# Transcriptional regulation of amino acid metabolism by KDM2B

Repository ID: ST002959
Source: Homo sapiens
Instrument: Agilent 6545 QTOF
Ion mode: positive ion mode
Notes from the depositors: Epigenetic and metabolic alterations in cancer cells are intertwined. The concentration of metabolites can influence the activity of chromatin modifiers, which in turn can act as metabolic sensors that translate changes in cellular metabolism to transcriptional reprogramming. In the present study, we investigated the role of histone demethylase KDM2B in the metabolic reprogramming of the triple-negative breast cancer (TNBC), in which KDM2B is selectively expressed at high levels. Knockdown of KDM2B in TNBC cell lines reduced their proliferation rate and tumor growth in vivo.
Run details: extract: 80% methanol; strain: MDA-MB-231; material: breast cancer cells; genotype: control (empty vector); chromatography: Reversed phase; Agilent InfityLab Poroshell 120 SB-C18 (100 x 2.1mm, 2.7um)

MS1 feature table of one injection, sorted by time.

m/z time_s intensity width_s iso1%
193.9865 10 4.3e5 52 -
207.9657 10 2.9e5 52 -
161.9690 14 4.1e5 5 -
104.0707 14 2.6e5 8 -
179.9709 14 2.1e5 41 -
161.9807 20 3.9e5 43 -
307.6520 58 8.3e5 6 8
246.0894 58 7.0e5 4 -
245.0813 58 3.7e5 4 -
303.1472 58 2.9e5 5 -
102.6170 59 5.2e5 8 -
343.1436 59 4.4e5 5 21
232.1799 59 4.4e5 12 -
200.7654 59 2.7e5 6 -
287.1746 59 2.3e5 5 -
183.1410 59 4.5e5 8 19
85.5907 59 2.4e5 8 -
174.1359 60 1.1e6 8 19
145.6071 60 9.8e5 7 -
291.6396 60 4.7e5 7 25
277.9562 60 4.2e5 5 -
325.6266 60 4.0e5 3 53
217.2019 60 2.7e5 11 -
230.1167 60 2.6e5 5 -
235.9455 60 1.8e5 4 -
248.9762 61 1.0e6 4 -
271.1973 61 9.1e5 5 14
328.1195 61 7.7e5 4 33
263.9409 61 5.3e5 5 -
140.9519 61 5.2e5 5 -
300.9737 61 4.7e5 3 -
414.9539 61 4.2e5 3 -
332.9627 61 4.1e5 3 -
362.9559 61 3.7e5 3 -
344.9459 61 3.6e5 3 -
330.9299 61 3.1e5 3 -
94.1038 61 3.1e5 7 -
287.9582 61 3.0e5 3 -
328.9682 61 2.8e5 3 -
264.9483 61 2.8e5 5 -
216.1371 61 2.7e5 3 -
426.8997 61 2.7e5 3 -
385.1779 61 2.7e5 3 -
348.9404 61 2.6e5 3 -
161.9689 61 2.5e5 3 -
249.9248 61 2.4e5 5 -
301.9739 61 2.2e5 3 -
317.8995 61 2.1e5 3 -
344.0966 61 2.1e5 3 -
331.9152 61 1.8e5 3 -
198.9389 61 1.7e5 3 -
216.9502 61 1.3e6 4 16
130.9650 61 1.2e6 5 -
153.0062 61 1.1e6 4 -
230.9657 61 1.1e6 4 11
110.0087 61 9.8e5 5 -
114.9875 61 9.6e5 5 -
214.9879 61 9.5e5 3 22
88.9906 61 9.3e5 5 -
181.0012 61 8.3e5 5 -
161.0290 61 8.3e5 4 -
146.0296 61 8.2e5 5 -
200.9723 61 8.0e5 3 23
286.9578 61 7.6e5 3 -
346.9782 61 5.1e5 3 -
174.9750 61 5.0e5 3 -
400.9388 61 4.3e5 3 -
262.9920 61 3.4e5 4 -
176.9739 61 3.3e5 4 -
158.0121 61 3.1e5 5 -
415.9545 61 2.5e5 3 -
195.0169 61 2.5e5 5 -
401.9391 61 2.4e5 3 -
304.9678 61 2.2e5 3 -
193.0190 61 2.1e5 4 -
305.1470 62 6.3e5 4 -
125.9860 62 4.2e5 5 -
180.0399 62 3.9e5 5 -
144.9474 62 3.2e5 4 -
93.0218 62 2.1e5 3 -
311.1411 62 1.8e5 3 -
268.9599 63 1.5e6 3 -
282.9752 63 1.0e6 3 -
298.9526 63 1.9e5 2 -
590.8854 63 1.2e6 3 -
522.8983 63 1.1e6 3 -
205.9568 63 1.1e6 3 -
168.1468 63 8.9e5 5 -
170.9573 63 4.9e5 3 -
225.2042 63 4.3e5 4 -
156.9774 63 2.8e5 3 -
424.8939 64 1.3e6 3 -
406.9484 64 1.3e6 3 -
492.8815 64 1.2e6 3 -
356.9076 64 1.2e6 3 -
560.8696 64 1.0e6 3 -
521.8960 64 7.6e5 2 -
600.2833 64 6.4e5 4 -
191.0759 64 4.5e5 4 -
584.8709 64 2.4e5 3 -
718.8353 65 1.3e6 2 -
786.8222 65 1.0e6 2 -
435.3980 65 7.3e5 5 -
256.9278 66 1.0e6 3 -
218.1859 66 9.9e5 7 -
160.1805 66 4.7e5 5 -
115.0366 66 4.7e5 3 -
293.1503 66 3.8e5 3 -
202.1908 66 3.6e5 9 -
582.2727 66 3.0e5 4 -
263.1457 66 2.7e5 4 -
305.2443 66 2.4e5 3 -
306.8490 66 1.3e6 3 -
251.1592 66 1.3e6 3 -
186.9116 66 8.5e5 3 -
113.1154 66 5.7e5 6 -
166.9340 66 4.6e5 3 -
82.0268 66 3.7e5 5 -
534.7357 67 9.2e5 5 -
302.8287 67 8.3e5 2 -
304.8251 67 6.7e5 2 -
528.7694 67 5.9e5 3 -
424.7636 67 5.3e5 2 -
366.8053 67 5.2e5 2 -
246.8670 67 4.4e5 3 -
448.6662 70 1.3e6 5 -
386.7132 70 1.1e6 4 -
506.6260 70 1.1e6 5 -
288.7678 70 7.6e5 4 -
622.5427 70 6.4e5 4 -
404.6851 70 4.1e5 3 -
627.5658 70 3.1e5 3 -
704.5268 70 3.0e5 3 -
806.4463 70 2.9e5 3 -
764.4830 70 2.2e5 3 -
558.6384 70 1.5e6 3 -
156.8771 70 1.3e6 4 -
298.8175 70 1.2e6 6 -
502.6771 70 1.2e6 3 -
472.6942 70 1.2e6 5 -
524.7062 70 1.2e6 5 -
356.7761 70 1.1e6 7 -
414.7342 70 1.0e6 5 -
464.7516 70 9.9e5 3 -
114.8926 70 9.7e5 3 -
496.6863 70 9.7e5 3 -
560.6367 70 9.2e5 3 -
616.5979 70 9.0e5 3 -
217.9255 70 6.5e5 3 -
614.5995 70 6.5e5 3 -
554.6454 70 5.8e5 4 -
251.1594 70 5.8e5 3 -
416.7314 70 5.7e5 3 -
590.6070 70 5.1e5 4 -
732.5130 70 5.0e5 3 -
286.7708 70 4.8e5 4 -
684.5837 70 4.6e5 3 -
580.6696 70 4.1e5 5 -
170.8539 70 3.3e5 3 -
346.7268 70 3.3e5 4 -
740.5459 70 3.1e5 3 -
642.6230 70 3.1e5 5 -
788.4749 70 2.8e5 3 -
172.8512 70 2.4e5 2 -
462.6440 70 2.2e5 3 -
230.8094 70 2.2e5 3 -
116.8909 70 2.1e5 2 -
426.7608 70 1.8e5 2 -
516.6744 71 1.5e6 5 -
556.6418 71 1.5e6 3 -
466.7480 71 1.4e6 6 -
548.6093 71 1.3e6 4 -
354.7791 71 1.1e6 6 -
504.6283 71 1.0e6 4 -
193.1308 71 1.0e6 3 -
572.6358 71 9.8e5 5 -
574.6324 71 9.8e5 5 -
474.6903 71 9.0e5 4 -
512.6811 71 8.6e5 4 -
530.6526 71 8.4e5 5 -
522.7094 71 8.2e5 6 -
526.7040 71 8.1e5 5 -
412.7379 71 7.8e5 5 -
532.6493 71 7.4e5 5 -
470.6961 71 7.4e5 4 -
632.5937 71 7.3e5 5 -
582.6654 71 7.2e5 5 -
792.4680 71 6.2e5 3 -
271.0393 71 6.1e5 3 -
630.5959 71 6.0e5 5 -
588.6102 71 5.8e5 4 -
562.5869 71 5.7e5 3 -
197.1005 71 4.5e5 3 -
734.5115 71 4.4e5 3 -
690.5543 71 4.4e5 5 -
182.9016 71 4.3e5 8 -
688.5542 71 4.1e5 5 -
542.6778 71 4.0e5 3 -
610.5627 71 4.0e5 4 -
692.5500 71 3.6e5 5 -
